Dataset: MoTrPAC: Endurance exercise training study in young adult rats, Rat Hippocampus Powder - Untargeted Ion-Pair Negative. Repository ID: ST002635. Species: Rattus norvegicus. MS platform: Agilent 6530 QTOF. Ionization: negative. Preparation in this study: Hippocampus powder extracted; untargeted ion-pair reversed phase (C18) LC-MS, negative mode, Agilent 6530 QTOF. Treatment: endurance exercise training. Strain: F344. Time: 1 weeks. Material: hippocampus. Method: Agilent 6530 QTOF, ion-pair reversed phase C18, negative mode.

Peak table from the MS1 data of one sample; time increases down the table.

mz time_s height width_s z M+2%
807.445 950 1.1e3 6 - -
548.344 950 1.1e3 9 - -
267.233 951 1.7e3 11 - -
414.227 951 1.5e3 7 - -
329.248 952 4.3e3 9 1 -
569.358 952 4.2e3 10 1 -
544.291 952 2.7e3 10 - -
1032.368 952 2.1e3 9 1 48
506.325 952 1.8e3 9 - -
387.026 952 1.0e3 25 - -
611.371 953 3.0e3 9 - -
596.355 953 2.9e3 9 1 -
566.382 953 2.4e3 8 1 -
1040.037 953 1.9e3 6 - -
580.117 953 1.0e3 21 - -
316.922 954 2.0e3 26 - -
411.252 954 1.1e3 14 - -
949.535 954 1.1e3 14 - -
701.400 955 2.4e3 8 1 -
877.498 955 2.0e3 7 1 -
868.065 955 1.8e3 17 - -
610.372 956 3.0e3 6 - -
571.352 956 1.3e3 12 - -
141.017 956 1.2e3 10 - -
390.226 956 1.1e3 8 - -
800.394 956 1.1e3 8 - -
698.427 956 1.0e3 7 - -
715.415 957 3.2e3 9 1 -
305.249 957 3.2e3 7 - -
1160.130 957 2.9e3 7 1 -
283.264 957 2.4e3 14 - -
744.287 957 1.7e3 7 - -
712.440 957 1.5e3 8 1 -
896.493 957 1.2e3 26 - -
680.414 957 1.1e3 11 - -
500.265 957 1.0e3 7 - -
552.351 958 4.7e3 9 1 -
905.198 958 4.7e3 6 1 -
990.175 958 4.2e3 6 1 -
1075.153 958 3.2e3 6 1 -
1012.180 958 1.5e3 5 - -
898.507 958 1.5e3 26 1 -
644.318 958 1.4e3 5 - -
961.625 958 1.3e3 4 - -
481.124 958 1.0e3 65 - -
574.333 959 2.4e3 9 - -
562.356 959 2.2e3 11 1 -
647.291 959 1.7e3 5 - -
1003.673 960 4.5e3 6 1 16
1088.650 960 2.6e3 6 1 -
1173.628 960 1.9e3 5 1 -
568.361 960 1.7e3 13 - -
834.532 961 1.0e3 11 - -
1181.197 962 3.1e3 13 1 -
749.358 962 2.8e3 7 1 -
789.444 962 1.8e3 7 - -
1105.740 962 1.6e3 6 - -
543.308 962 1.6e3 6 - -
746.384 962 1.6e3 10 - -
834.335 962 1.3e3 9 - -
558.329 962 1.3e3 5 - -
831.359 962 1.3e3 9 - -
1051.519 962 1.0e3 11 1 -
752.332 963 3.1e3 10 1 -
507.191 963 3.0e3 8 - -
506.325 963 2.4e3 9 1 -
837.309 963 2.1e3 9 1 -
437.145 963 2.1e3 8 - -
586.220 963 2.0e3 9 - -
945.577 963 2.0e3 7 1 -
948.547 963 1.8e3 8 - -
922.289 963 1.3e3 9 - -
860.598 964 4.6e3 7 1 20
863.574 964 4.1e3 6 1 -
811.678 964 2.8e3 6 1 -
508.340 964 2.6e3 11 1 -
305.249 964 2.4e3 7 - -
700.434 964 2.3e3 6 - -
923.866 964 1.6e3 8 1 43
209.949 964 1.2e3 12 - -
697.463 964 1.1e3 6 - -
618.434 965 4.7e3 6 1 -
504.217 965 4.1e3 7 1 -
425.189 965 4.1e3 9 1 -
501.242 965 3.2e3 9 - -
583.245 965 1.6e3 9 - -
578.365 965 1.0e3 9 - -
757.314 966 1.7e3 12 - -
949.546 966 1.0e3 7 - -
668.225 966 1.0e3 6 - -
696.346 967 1.7e3 10 1 -
439.141 967 1.5e3 7 - -
781.323 967 1.2e3 9 - -
510.167 967 1.1e3 8 - -
593.462 967 1.1e3 6 - -
608.393 968 4.8e3 8 1 -
866.300 968 1.8e3 9 1 -
932.533 968 1.2e3 17 - -
528.476 968 1.1e3 11 - -
590.349 968 1.0e3 9 - -
1036.257 968 1.0e3 8 - -
495.302 969 1.3e3 17 - -
790.594 969 1.2e3 15 - -
641.474 970 1.6e3 5 - -
644.449 970 1.5e3 7 - -
854.627 970 1.4e3 7 - -
951.278 970 1.3e3 9 - -
852.508 970 1.2e3 11 1 -
669.458 971 1.6e3 9 - -
732.452 971 1.3e3 10 1 -
496.307 971 1.0e3 22 - -
670.462 972 4.1e3 6 1 -
530.233 972 3.6e3 8 - -
413.268 972 2.6e3 9 - -
533.207 972 2.1e3 10 - -
463.160 972 1.8e3 7 - -
949.881 972 1.3e3 11 - -
414.270 972 1.2e3 6 - -
752.464 972 1.0e3 7 - -
451.204 973 4.5e3 8 1 -
667.488 973 3.5e3 7 1 -
527.258 973 2.5e3 8 1 -
889.723 973 1.6e3 7 1 -
908.537 973 1.5e3 9 - -
618.183 973 1.1e3 8 - -
615.209 973 1.0e3 8 - -
401.899 975 3.1e3 36 - -
611.543 975 2.7e3 10 1 -
368.235 975 1.6e3 7 - -
536.181 975 1.3e3 7 - -
812.503 975 1.2e3 16 - -
870.546 975 1.1e3 19 - -
1039.228 976 1.3e3 21 - -
1026.197 976 1.1e3 6 - -
983.819 976 1.0e3 13 - -
634.270 977 4.9e3 8 1 -
576.376 977 1.1e3 14 - -
804.225 978 3.3e3 8 1 -
889.202 978 3.2e3 9 1 -
546.317 978 2.6e3 8 1 -
974.182 978 2.4e3 8 - -
1059.159 978 2.1e3 8 1 -
949.536 978 1.3e3 22 - -
484.275 978 1.2e3 16 - -
399.322 978 1.2e3 26 - -
719.247 979 4.5e3 9 1 -
1144.137 979 2.0e3 7 - -
418.301 979 1.9e3 5 - -
435.288 979 1.6e3 6 - -
628.323 979 1.2e3 9 - -
486.876 980 3.1e3 55 - -
1124.206 980 1.2e3 17 - -
882.513 981 1.3e3 27 - -
665.094 981 1.1e3 53 - -
566.102 981 1.1e3 64 - -
390.001 982 1.3e3 10 - -
821.036 982 1.2e3 23 - -
495.304 982 1.1e3 14 - -
444.315 983 3.2e3 8 1 -
569.358 983 1.2e3 12 - -
884.608 983 1.1e3 16 - -
852.521 983 1.1e3 9 - -
888.558 984 1.2e3 29 - -
566.378 984 1.0e3 7 - -
824.466 984 1.0e3 9 - -
1038.019 985 1.8e3 29 - -
490.330 985 1.2e3 9 - -
791.590 985 1.1e3 11 - -
1049.010 985 1.1e3 9 2 -
1186.686 985 1.1e3 5 - -
443.247 986 1.8e3 6 - -
467.287 987 1.6e3 9 - -
492.320 988 1.8e3 25 - -
1122.996 988 1.7e3 40 - -
859.506 988 1.2e3 12 - -
889.523 989 1.6e3 25 1 -
913.580 989 1.5e3 7 1 -
1077.141 989 1.2e3 19 - -
828.502 989 1.0e3 72 - -
826.492 990 1.4e3 26 - -
886.565 990 1.3e3 21 - -
307.264 991 2.3e3 11 - -
269.249 991 2.2e3 8 - -
494.330 991 1.9e3 22 - -
580.342 991 1.5e3 6 1 -
351.250 991 1.3e3 9 - -
410.162 991 1.2e3 17 - -
900.589 991 1.1e3 16 - -
861.506 992 2.9e3 7 1 -
354.227 992 1.2e3 8 - -
1083.025 993 4.1e3 12 2 -
1115.503 993 3.3e3 8 2 -
1157.987 993 2.4e3 8 2 -
880.500 994 1.3e3 13 1 -
1136.503 994 1.2e3 12 1 -
1094.017 995 1.5e3 9 2 -
880.516 995 1.3e3 15 1 -
255.235 995 1.3e3 10 - -
748.484 996 1.3e3 13 1 -
865.589 996 1.2e3 31 - -
495.301 997 1.1e3 41 - -
459.328 998 1.6e3 8 - -
884.511 998 1.0e3 8 - -
932.538 999 1.6e3 12 - -
836.511 999 1.5e3 30 - -
571.369 999 1.1e3 8 - -
768.564 999 1.0e3 8 - -
780.564 999 1.0e3 23 - -
760.580 1000 1.4e3 8 - -
572.314 1001 1.4e3 16 - -
1010.562 1001 1.0e3 13 - -
907.532 1002 2.8e3 13 - -
1106.473 1003 1.7e3 46 - -
835.515 1003 1.6e3 12 - -
904.550 1003 1.6e3 15 - -
794.533 1003 1.2e3 12 - -
417.323 1005 3.3e3 9 1 -
793.544 1005 2.6e3 9 - -
1102.460 1005 1.1e3 9 - -
892.539 1005 1.0e3 16 - -
851.540 1006 4.5e3 37 1 -
544.281 1006 2.6e3 21 - -
1191.448 1006 1.4e3 34 - -
888.568 1006 1.2e3 11 1 -
1016.735 1006 1.0e3 28 - -
933.544 1007 1.8e3 26 - -
747.570 1007 1.7e3 15 - -
876.546 1007 1.2e3 17 - -
832.540 1007 1.2e3 23 - -
458.332 1008 2.2e3 7 - -
891.539 1008 1.9e3 14 - -
848.564 1008 1.8e3 7 - -
590.390 1008 1.0e3 20 - -
767.561 1010 3.5e3 26 - -
1190.447 1010 2.9e3 64 - -
352.245 1010 1.1e3 18 - -
1082.475 1010 1.0e3 21 - -
1017.487 1012 1.2e3 9 - -
748.572 1012 1.2e3 26 - -
812.508 1012 1.1e3 39 1 -
1145.742 1012 1.1e3 29 - -
917.544 1012 1.0e3 11 - -
410.162 1013 1.3e3 27 - -
777.571 1013 1.3e3 20 - -
559.957 1013 1.2e3 19 - -
880.507 1013 1.1e3 17 - -
915.532 1014 1.4e3 15 - -
923.865 1014 1.0e3 11 - -
845.574 1015 1.9e3 20 - -
794.542 1015 1.5e3 21 - -
818.529 1015 1.1e3 22 - -
484.276 1015 1.1e3 16 - -
491.324 1015 1.1e3 44 - -
776.554 1015 1.0e3 25 - -
832.657 1015 1.0e3 11 - -
610.410 1016 1.5e3 9 - -
1054.228 1016 1.4e3 6 - -
613.383 1017 1.7e3 13 - -
854.517 1017 1.2e3 10 - -
917.552 1017 1.2e3 9 - -
903.468 1018 1.5e3 8 2 -
795.549 1018 1.4e3 41 1 -
1039.017 1018 1.1e3 8 2 -
1018.011 1019 4.3e3 9 2 -
830.519 1019 1.5e3 17 1 -
878.514 1019 1.2e3 36 - -
901.583 1019 1.2e3 16 - -
664.455 1019 1.0e3 7 - -
791.518 1020 1.8e3 17 - -
636.423 1021 1.2e3 11 - -
511.257 1021 1.2e3 14 - -
649.526 1022 3.8e3 8 - -
359.296 1022 2.7e3 8 - -
617.225 1022 2.3e3 10 - -
748.586 1022 1.2e3 11 - -
444.273 1022 1.2e3 5 - -
1017.505 1022 1.1e3 17 - -
613.560 1023 4.4e3 11 1 -
535.223 1023 4.4e3 10 1 -
895.770 1023 3.8e3 7 1 -
756.499 1023 3.2e3 8 1 22
650.530 1023 2.9e3 7 1 -
652.502 1023 2.6e3 9 1 37
614.251 1023 2.5e3 12 1 -
1067.834 1023 2.4e3 9 1 24
611.277 1023 2.1e3 11 - -
753.524 1023 2.1e3 7 1 -
507.279 1023 2.0e3 12 - -
620.200 1023 1.9e3 8 - -
873.776 1023 1.8e3 7 1 -
734.508 1023 1.8e3 11 1 -
1070.810 1023 1.7e3 10 1 41
639.399 1023 1.3e3 12 - -
425.276 1024 4.4e3 13 1 -
1029.874 1024 3.8e3 13 1 59
465.175 1024 2.4e3 9 - -
1011.858 1024 2.3e3 17 1 46
431.226 1024 2.2e3 12 1 -
835.529 1024 1.9e3 26 - -
429.254 1024 1.8e3 9 - -
467.173 1024 1.1e3 8 - -
623.572 1024 1.0e3 14 - -
428.251 1025 3.4e3 11 - -
889.521 1025 1.6e3 13 1 -
1069.601 1025 1.3e3 6 2 -
983.816 1025 1.2e3 15 1 -
864.605 1025 1.2e3 25 - -
513.230 1025 1.1e3 12 - -
496.306 1025 1.0e3 16 - -
510.255 1026 2.5e3 12 - -
538.199 1026 1.7e3 10 - -
776.564 1026 1.2e3 23 - -
937.978 1027 2.5e3 9 - -
926.587 1027 1.2e3 34 - -
947.968 1028 2.9e3 9 2 -
958.964 1028 1.8e3 13 2 -
494.330 1028 1.8e3 41 - -
572.312 1028 1.5e3 12 - -
593.552 1028 1.1e3 4 - -
940.601 1028 1.1e3 18 - -
281.248 1028 1.0e3 11 - -
615.537 1029 1.7e3 6 1 -
564.344 1030 3.5e3 8 1 -
391.285 1030 2.4e3 9 - -
937.485 1030 2.2e3 13 1 -
394.259 1030 2.1e3 8 - -
896.630 1030 1.6e3 21 - -
832.556 1030 1.3e3 27 - -
957.474 1031 1.9e3 10 2 -
810.492 1031 1.8e3 12 - -
141.017 1031 1.2e3 32 - -
1105.037 1032 2.4e3 12 2 -
748.595 1032 1.1e3 11 - -
1159.000 1033 4.4e3 11 2 -
1118.013 1033 3.4e3 12 1 -
1137.513 1033 2.9e3 11 2 -
788.547 1033 1.9e3 29 - -
957.635 1033 1.7e3 15 - -
1180.002 1033 1.3e3 9 2 -
977.910 1033 1.2e3 9 1 -
778.582 1033 1.1e3 10 - -
958.623 1034 2.4e3 25 1 -
1115.018 1034 1.7e3 7 2 -
954.655 1034 1.5e3 32 - -
904.528 1034 1.4e3 23 - -
1158.515 1034 1.3e3 9 - -
1118.513 1035 2.0e3 12 - -
734.618 1036 1.8e3 28 - -
743.640 1036 1.7e3 22 - -
795.560 1036 1.7e3 9 - -
957.629 1036 1.5e3 16 - -
409.312 1037 3.9e3 9 1 -
778.575 1037 1.7e3 34 - -
1098.515 1037 1.1e3 15 - -
912.565 1037 1.1e3 7 - -
390.000 1038 2.6e3 10 - -
864.587 1038 2.0e3 11 - -
702.594 1038 1.5e3 23 - -
815.555 1038 1.1e3 17 - -
840.575 1039 2.9e3 21 - -
860.561 1039 1.4e3 17 - -
472.346 1040 4.3e3 10 1 -
297.153 1040 2.9e3 28 - -
886.588 1040 1.9e3 16 - -
768.523 1040 1.6e3 11 - -
914.575 1040 1.3e3 11 - -
495.299 1040 1.3e3 25 - -
835.588 1040 1.1e3 11 - -
777.580 1040 1.1e3 13 - -
933.541 1040 1.1e3 14 - -
667.431 1040 1.0e3 6 - -
780.562 1041 2.4e3 20 - -
863.486 1042 2.7e3 11 1 -
825.608 1043 2.1e3 17 - -
808.476 1043 1.3e3 17 - -
878.513 1043 1.2e3 10 - -
834.586 1044 2.2e3 28 - -
888.576 1044 1.5e3 27 - -
428.325 1044 1.4e3 7 - -
783.556 1044 1.3e3 23 - -
836.629 1044 1.3e3 20 - -
898.610 1044 1.2e3 11 - -
1017.512 1044 1.2e3 9 - -
1087.525 1044 1.1e3 10 2 -
837.560 1045 2.1e3 28 - -
627.570 1045 1.4e3 18 - -
598.969 1045 1.2e3 12 - -
63.993 1045 1.1e3 38 - -
839.488 1046 3.9e3 8 - -
725.622 1046 1.8e3 10 - -
742.649 1046 1.8e3 28 - -
868.064 1046 1.1e3 16 - -
871.570 1047 2.5e3 16 - -
740.521 1047 1.4e3 20 - -
856.567 1048 2.3e3 29 - -
707.552 1049 2.0e3 22 - -
